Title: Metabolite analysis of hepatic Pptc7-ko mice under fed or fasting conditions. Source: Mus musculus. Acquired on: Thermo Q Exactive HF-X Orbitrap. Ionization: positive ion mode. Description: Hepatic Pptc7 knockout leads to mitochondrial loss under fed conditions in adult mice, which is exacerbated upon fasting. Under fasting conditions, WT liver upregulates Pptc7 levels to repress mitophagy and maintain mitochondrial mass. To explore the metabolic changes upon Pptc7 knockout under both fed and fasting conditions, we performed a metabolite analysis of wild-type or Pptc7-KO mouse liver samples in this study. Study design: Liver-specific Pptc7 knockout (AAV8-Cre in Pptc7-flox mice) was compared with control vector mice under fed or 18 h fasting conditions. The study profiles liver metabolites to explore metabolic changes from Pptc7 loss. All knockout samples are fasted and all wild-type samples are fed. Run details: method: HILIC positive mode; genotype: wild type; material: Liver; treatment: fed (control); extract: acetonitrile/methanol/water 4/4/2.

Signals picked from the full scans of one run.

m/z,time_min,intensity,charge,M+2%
340.1073,10.24,5.4e5,-,-
289.1757,10.24,5.1e5,-,-
332.0384,10.24,4.5e5,-,-
260.0897,10.24,3.7e5,-,-
220.0831,10.24,3.6e5,-,-
297.1444,10.24,3.2e5,-,-
247.1400,10.24,3.0e5,-,-
394.1708,10.24,2.9e5,-,-
238.0934,10.24,2.7e5,-,-
245.1071,10.24,2.5e5,-,-
241.1546,10.24,2.5e5,-,-
176.1282,10.24,2.4e5,-,-
231.1455,10.24,2.2e5,-,-
806.5682,10.24,2.1e5,-,-
165.0510,10.25,1.1e6,1,-
74.0971,10.25,1.1e6,-,-
86.0606,10.25,8.0e5,-,-
124.0871,10.25,7.7e5,1,-
542.0687,10.25,5.3e5,-,-
407.1107,10.25,3.9e5,-,-
665.4602,10.25,3.0e5,-,-
105.0427,10.26,8.8e5,-,-
100.0874,10.26,8.0e5,-,-
281.0743,10.26,4.5e5,-,-
69.0454,10.26,2.9e5,-,-
244.2636,10.26,2.3e5,-,-
104.9927,10.27,1.2e6,-,-
222.0549,10.27,8.1e5,-,-
169.9859,10.27,7.6e5,-,-
274.2740,10.27,6.5e5,1,-
157.1699,10.27,5.9e5,-,-
222.0048,10.27,5.5e5,-,-
101.0714,10.27,4.8e5,-,-
144.9822,10.27,4.5e5,-,-
230.2479,10.27,4.3e5,-,-
680.4802,10.27,4.1e5,-,-
146.0189,10.27,4.1e5,-,-
186.9955,10.27,2.7e5,-,-
146.9804,10.27,2.4e5,-,-
663.4538,10.28,2.5e6,-,-
196.0969,10.28,2.0e6,1,-
225.2073,10.28,6.9e5,-,-
140.0019,10.28,5.9e5,-,-
852.1798,10.28,3.6e5,-,-
288.2895,10.28,3.4e5,-,-
708.5116,10.28,2.8e5,1,-
460.2693,10.28,2.3e5,-,-
133.0690,10.29,1.8e6,1,-
344.2067,10.29,1.5e6,1,-
162.1125,10.29,9.3e5,1,-
372.0835,10.29,9.0e5,1,-
211.0125,10.29,3.0e5,-,-
178.1074,10.29,2.6e5,-,-
358.0736,10.29,2.3e5,-,-
88.0763,10.30,2.7e6,-,-
86.0606,10.30,1.7e6,1,-
245.1496,10.30,1.0e6,-,-
147.0764,10.30,5.5e5,-,-
116.1073,10.30,4.9e5,-,-
114.0553,10.30,3.7e5,-,-
97.0765,10.30,2.6e5,-,-
107.0900,10.30,2.1e5,-,-
188.1281,10.31,1.4e6,1,-
70.0658,10.31,9.9e5,-,-
247.1289,10.31,9.9e5,-,-
360.2014,10.31,7.8e5,1,-
311.1211,10.31,2.8e5,-,-
152.0707,10.31,2.2e5,-,-
688.1142,10.32,1.7e6,1,6
378.1507,10.32,1.5e6,1,-
400.1327,10.32,1.4e6,1,-
371.1132,10.32,1.0e6,1,-
197.0897,10.32,1.0e6,1,-
161.0921,10.32,5.7e5,-,-
792.5332,10.32,3.2e5,1,20
382.1708,10.32,2.6e5,-,-
174.0873,10.32,2.3e5,-,-
199.9993,10.32,2.1e5,-,-
782.5116,10.32,2.1e5,-,-
74.0607,10.33,2.2e6,1,-
664.1166,10.33,6.5e5,1,-
359.2035,10.33,4.7e5,-,-
710.0959,10.33,3.3e5,-,-
343.1068,10.33,2.7e5,-,-
267.0975,10.33,2.3e5,-,-
123.0555,10.35,1.6e6,1,-
146.0812,10.35,7.2e5,-,-
246.1449,10.35,5.2e5,1,-
172.0717,10.35,2.7e5,-,-
838.1643,10.36,8.7e5,1,12
505.1664,10.36,3.5e5,1,-
255.0975,10.37,1.2e6,1,-
257.1243,10.37,6.3e5,1,-
766.5167,10.37,4.9e5,1,21
685.4356,10.37,3.6e5,-,-
215.0696,10.37,3.2e5,-,-
245.0743,10.37,2.4e5,-,-
90.1104,10.37,2.4e5,-,-
752.5013,10.38,2.2e6,1,14
312.1053,10.38,1.4e6,1,-
134.0189,10.38,8.2e5,-,-
234.0770,10.38,4.4e5,-,-
365.1054,10.38,4.3e5,-,-
504.2595,10.38,2.6e5,1,-
138.0582,10.40,1.7e6,1,-
377.1224,10.40,1.1e6,1,-
120.0478,10.40,5.9e5,-,-
159.0765,10.40,2.7e5,-,-
160.0717,10.40,2.1e5,-,-
367.1435,10.41,9.7e5,1,-
276.1264,10.41,7.6e5,1,-
170.0924,10.41,6.3e5,-,-
342.1911,10.41,6.2e5,1,-
332.0385,10.41,4.6e5,-,-
721.5069,10.42,1.3e6,1,13
473.2648,10.42,5.7e5,1,-
217.1183,10.42,4.1e5,-,-
272.1128,10.42,4.1e5,-,-
144.1130,10.42,3.7e5,-,-
415.0954,10.42,3.4e5,-,-
362.1379,10.42,2.4e5,-,-
348.0704,10.42,2.1e5,-,-
290.0870,10.43,7.7e5,1,-
100.0874,10.44,1.1e6,-,-
575.1422,10.44,9.9e5,1,-
286.0589,10.44,2.3e5,-,-
194.1388,10.44,2.1e5,-,-
134.1176,10.45,1.5e6,-,-
419.1442,10.45,7.3e5,-,-
597.1245,10.45,5.9e5,-,-
326.0305,10.45,3.3e5,-,-
132.1556,10.45,2.9e5,-,-
609.1744,10.45,2.2e5,-,-
344.0885,10.46,7.1e5,-,-
308.0985,10.46,5.0e5,-,-
441.1259,10.46,3.4e5,-,-
794.5236,10.47,1.2e6,1,14
326.1081,10.47,1.2e6,1,-
132.4493,10.47,1.0e6,-,-
131.7062,10.47,9.9e5,-,-
210.0542,10.47,5.4e5,-,-
148.0791,10.47,5.3e5,-,-
348.0898,10.47,5.0e5,-,-
222.0050,10.47,3.4e5,-,-
87.0795,10.47,2.8e5,-,-
131.3058,10.47,2.2e5,-,-
305.3032,10.47,2.1e5,-,-
136.0482,10.48,1.5e6,-,-
297.1115,10.48,1.2e6,1,-
170.0325,10.48,5.4e5,-,-
546.2812,10.48,4.2e5,1,-
190.1298,10.48,2.4e5,-,-
319.0934,10.48,2.3e5,-,-
100.0874,10.49,1.2e6,-,-
72.0561,10.49,2.8e5,-,-
74.0971,10.50,1.1e6,-,-
143.0816,10.51,1.1e6,-,-
104.9927,10.51,9.8e5,-,-
146.0189,10.51,3.6e5,-,-
365.1137,10.51,2.7e5,-,-
132.1054,10.51,2.5e5,-,-
176.1282,10.53,8.2e5,-,-
265.0852,10.53,5.8e5,-,-
226.0685,10.53,3.9e5,-,-
69.0454,10.53,2.7e5,-,-
104.0710,10.54,1.1e6,-,-
384.0893,10.54,1.0e6,1,8
126.1028,10.54,8.9e5,-,-
217.1183,10.54,8.7e5,-,-
380.1121,10.54,4.1e5,-,-
708.5121,10.54,4.0e5,-,-
288.2028,10.54,3.1e5,-,-
269.0742,10.54,2.5e5,-,-
406.0712,10.54,2.1e5,-,-
174.1126,10.55,7.8e5,-,-
148.0968,10.55,7.1e5,-,-
231.1451,10.55,5.5e5,-,-
330.1910,10.55,5.2e5,1,-
297.1444,10.55,4.2e5,-,-
120.0478,10.55,3.8e5,-,-
162.9978,10.55,2.8e5,-,-
297.0944,10.55,2.7e5,-,-
212.0530,10.56,2.4e6,1,-
138.0582,10.56,1.3e6,-,-
361.1651,10.56,6.0e5,1,-
190.0709,10.56,4.9e5,-,-
191.1026,10.56,3.9e5,-,-
261.1443,10.56,3.5e5,-,-
385.1290,10.56,3.4e5,-,-
234.0350,10.56,2.6e5,-,-
299.1101,10.56,2.2e5,-,-
283.0835,10.58,1.3e6,1,-
199.1013,10.58,1.2e6,-,-
198.0696,10.58,8.9e5,1,-
215.0963,10.58,6.7e5,-,-
228.0804,10.58,5.9e5,-,-
441.1414,10.58,2.5e5,-,-
479.1508,10.59,2.9e6,1,-
184.0904,10.59,2.3e6,1,-
411.1631,10.59,1.8e6,1,-
246.0908,10.59,1.6e6,-,-
127.0326,10.59,1.2e6,-,-
120.1022,10.59,1.2e6,-,-
497.1403,10.59,6.9e5,1,-
259.0859,10.59,5.3e5,-,-
206.0852,10.59,4.8e5,2,-
168.1131,10.59,4.7e5,-,-
517.1899,10.59,4.7e5,-,-
152.1183,10.59,4.6e5,-,-
220.1056,10.59,4.5e5,-,-
201.1170,10.59,3.2e5,-,-
199.1189,10.59,2.9e5,-,-
710.2554,10.59,2.8e5,-,-
267.0887,10.59,2.7e5,-,-
253.0750,10.59,2.4e5,-,-
475.1791,10.59,2.3e5,-,-
299.0575,10.59,2.2e5,-,-
495.1243,10.59,2.1e5,-,-
810.1333,10.60,3.0e6,1,11
228.0979,10.60,1.5e6,1,-
231.0930,10.60,1.3e6,-,-
229.1296,10.60,9.6e5,-,-
243.0911,10.60,7.8e5,-,-
227.1140,10.60,7.3e5,-,-
341.1707,10.60,6.3e5,1,-
230.3224,10.60,5.3e5,-,-
832.1152,10.60,5.0e5,1,-
686.2572,10.60,4.9e5,1,-
473.1640,10.60,4.5e5,-,-
688.2740,10.60,4.2e5,1,-
234.0772,10.60,3.5e5,-,-
233.1130,10.60,3.5e5,-,-
271.1400,10.60,3.4e5,-,-
230.9536,10.60,3.2e5,-,-
426.1739,10.60,3.1e5,-,-
490.1903,10.60,3.0e5,-,-
229.8672,10.60,2.6e5,-,-
520.1875,10.60,2.4e5,-,-
326.1099,10.60,2.2e5,-,-
212.1031,10.60,2.1e5,-,-
398.0951,10.60,2.1e5,-,-
152.0489,10.61,1.3e6,-,-
291.0986,10.61,1.1e6,-,-
255.0839,10.61,9.5e5,1,-
305.1277,10.61,9.3e5,-,-
303.1121,10.61,9.2e5,1,-
320.0911,10.61,7.3e5,-,-
159.0765,10.61,6.6e5,-,-
140.0682,10.61,6.5e5,-,-
789.1676,10.61,5.0e5,-,-
277.0966,10.61,4.8e5,-,-
541.2077,10.61,4.7e5,-,-
312.1054,10.61,4.5e5,-,-
360.2016,10.61,4.3e5,-,-
420.1071,10.61,4.2e5,1,-
685.4355,10.61,3.9e5,-,-
111.0921,10.61,3.7e5,-,-
224.1130,10.61,3.3e5,-,-
405.1913,10.61,2.9e5,-,-
379.1218,10.61,2.4e5,-,-
226.1187,10.61,2.3e5,-,-
157.0972,10.61,2.2e5,-,-
109.0764,10.61,2.1e5,-,-
347.1495,10.62,1.3e6,-,-
349.0999,10.62,9.5e5,-,-
74.0971,10.62,9.0e5,-,-
154.1339,10.62,8.8e5,-,-
301.0965,10.62,6.3e5,-,-
274.1106,10.62,5.8e5,-,-
406.1212,10.62,5.0e5,-,-
200.1030,10.62,4.3e5,-,-
162.0873,10.62,3.9e5,-,-
232.1177,10.62,3.2e5,-,-
401.2145,10.62,2.9e5,-,-
334.0984,10.62,2.3e5,-,-
498.2048,10.62,2.2e5,-,-
269.1166,10.63,2.6e6,1,-
92.0170,10.63,1.6e6,-,-
582.0613,10.63,1.2e6,1,-
376.1537,10.63,6.8e5,1,-
151.0537,10.63,5.5e5,-,-
119.0584,10.63,4.8e5,-,-
111.0268,10.63,3.4e5,-,-
95.0609,10.63,3.3e5,-,-
328.0905,10.63,3.2e5,-,-
101.0351,10.63,2.9e5,-,-
338.1820,10.63,2.8e5,-,-
345.1879,10.63,2.6e5,-,-
103.0507,10.63,2.3e5,-,-
192.1232,10.63,2.3e5,-,-
111.0249,10.63,2.1e5,-,-
136.0619,10.64,2.2e6,-,-
100.0874,10.64,1.4e6,-,-
245.0836,10.64,8.9e5,-,-
124.0872,10.64,8.7e5,-,-
212.0951,10.64,8.7e5,1,-
157.0609,10.64,8.2e5,-,-
130.0977,10.64,7.9e5,-,-
161.0920,10.64,5.3e5,-,-
188.0044,10.64,4.6e5,-,-
129.1025,10.64,3.6e5,-,-
275.1602,10.64,3.5e5,-,-
246.1447,10.64,3.3e5,-,-
460.2695,10.64,3.2e5,-,-
177.1000,10.64,3.1e5,-,-
100.0762,10.64,3.0e5,-,-
114.0917,10.64,2.7e5,-,-
275.1349,10.64,2.2e5,-,-
156.0768,10.64,2.2e5,-,-
772.4736,10.64,2.1e5,-,-
116.0709,10.65,2.4e6,-,-
349.1176,10.65,2.3e6,1,-
344.0910,10.65,1.8e6,1,-
266.1233,10.65,1.6e6,-,-
134.1177,10.65,1.2e6,-,-
174.0874,10.65,1.2e6,-,-
104.0711,10.65,1.1e6,-,-
132.0658,10.65,1.0e6,-,-
318.1659,10.65,9.0e5,-,-
227.1027,10.65,8.2e5,-,-
273.1082,10.65,7.4e5,-,-
717.1086,10.65,6.1e5,-,-
247.0938,10.65,4.2e5,-,-
215.1027,10.65,4.0e5,-,-
288.2532,10.65,4.0e5,-,-
348.0704,10.65,3.2e5,-,-
248.1128,10.65,3.0e5,-,-
120.0811,10.65,2.7e5,-,-
164.0918,10.65,2.3e5,-,-
652.0519,10.65,2.1e5,-,-
630.0710,10.66,1.4e6,1,-
291.1188,10.66,1.3e6,1,-
315.1298,10.66,1.0e6,-,-
74.0971,10.66,9.3e5,-,-
96.0449,10.66,5.5e5,-,-
175.1078,10.66,5.0e5,-,-
126.0552,10.66,4.9e5,-,-
422.0360,10.66,4.6e5,-,-
148.0604,10.66,3.9e5,-,-
277.1394,10.66,3.5e5,-,-
393.1689,10.66,2.8e5,-,-
115.0505,10.66,2.7e5,-,-
405.0095,10.67,1.2e6,-,-
144.0656,10.67,1.2e6,-,-
937.1535,10.67,7.1e5,-,-
535.1640,10.67,6.1e5,-,-
168.0655,10.67,5.9e5,-,-
234.1335,10.67,4.5e5,-,-
867.1612,10.67,3.9e5,-,-
247.1658,10.67,3.7e5,-,-
625.1159,10.67,2.8e5,-,-
308.4418,10.69,2.1e6,-,-
147.1923,10.69,1.7e6,-,-
307.7368,10.69,1.5e6,-,-
130.1460,10.69,7.5e5,-,-
307.7474,10.69,4.5e5,-,-
712.0934,10.69,4.4e5,-,-
146.9629,10.69,4.2e5,-,-
306.0751,10.70,1.0e6,-,-
177.0329,10.70,7.6e5,-,-
754.1583,10.70,7.1e5,-,-
232.1544,10.70,4.4e5,-,-
322.0697,10.70,3.3e5,-,-
289.0494,10.70,2.8e5,-,-
190.1261,10.70,2.3e5,-,-
245.0591,10.71,8.3e5,-,-
142.0323,10.71,6.5e5,-,-
80.0501,10.71,5.3e5,-,-
323.1014,10.71,2.8e5,-,-
162.0219,10.72,2.1e6,-,-
100.0220,10.72,1.5e6,-,-
76.0221,10.72,1.3e6,-,-
306.7708,10.72,1.2e6,-,-
309.4204,10.72,1.2e6,-,-
147.5142,10.72,8.8e5,-,-
386.0685,10.72,8.6e5,-,-
290.0801,10.72,8.2e5,-,-
146.6408,10.72,7.6e5,-,-
653.1221,10.72,5.9e5,-,-
77.0205,10.72,5.7e5,-,-
203.1391,10.72,4.7e5,-,-
340.0812,10.72,4.2e5,-,-
129.6880,10.72,3.5e5,-,-
102.0554,10.73,1.5e6,-,-
613.1595,10.73,1.3e6,1,-
637.1576,10.73,1.2e6,1,-
131.0473,10.73,9.1e5,-,-
291.0644,10.73,8.5e5,-,-
85.0290,10.73,4.6e5,-,-
116.0168,10.73,4.6e5,-,-
130.4140,10.73,3.2e5,-,-
366.1445,10.73,2.7e5,-,-
225.0537,10.75,3.6e5,-,-
561.2801,10.75,2.1e5,-,-
346.0469,10.76,1.5e6,-,-
275.1601,10.76,1.5e6,1,-
106.0866,10.76,1.4e6,-,-
809.5220,10.76,9.4e5,1,-
310.1129,10.76,7.9e5,-,-
218.1387,10.76,3.7e5,-,-
